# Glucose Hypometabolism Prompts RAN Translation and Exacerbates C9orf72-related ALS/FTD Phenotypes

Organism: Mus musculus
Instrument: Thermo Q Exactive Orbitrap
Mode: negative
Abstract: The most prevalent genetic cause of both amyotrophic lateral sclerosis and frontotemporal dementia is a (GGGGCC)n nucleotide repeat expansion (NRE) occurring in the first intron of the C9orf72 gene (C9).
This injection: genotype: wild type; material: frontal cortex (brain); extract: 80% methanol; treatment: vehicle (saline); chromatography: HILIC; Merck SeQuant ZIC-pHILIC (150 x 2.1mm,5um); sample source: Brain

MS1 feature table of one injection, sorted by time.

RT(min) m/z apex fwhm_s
11.48 312.093 8.1e4 10
11.48 407.012 7.9e4 5
11.48 269.088 7.5e4 16
11.48 190.959 6.8e4 10
11.48 377.011 6.8e4 7
11.48 304.060 6.4e4 11
11.48 158.046 5.4e4 17
11.48 362.979 2.6e4 9
11.50 379.068 2.5e5 12
11.50 395.063 1.9e5 8
11.50 385.030 1.7e5 8
11.50 247.049 1.4e5 16
11.50 366.108 1.2e5 8
11.50 344.968 1.0e5 9
11.50 461.087 1.0e5 6
11.50 138.982 1.0e5 14
11.50 548.149 9.8e4 6
11.50 369.025 8.2e4 7
11.50 396.083 8.1e4 8
11.50 333.004 7.8e4 5
11.50 457.056 7.7e4 7
11.50 321.022 7.3e4 5
11.50 159.030 6.9e4 24
11.50 341.051 6.4e4 11
11.50 156.066 5.9e4 23
11.50 131.071 5.0e4 11
11.50 154.051 4.5e4 19
11.50 276.072 2.6e4 11
11.52 397.079 2.8e5 10
11.52 98.025 1.9e5 39
11.52 148.033 1.6e5 24
11.52 179.064 1.4e5 12
11.52 161.009 1.3e5 33
11.52 188.046 8.5e4 8
11.52 201.025 8.3e4 21
11.52 83.014 7.7e4 14
11.52 531.078 7.4e4 5
11.52 221.066 6.8e4 11
11.52 492.112 6.2e4 8
11.52 309.102 6.0e4 7
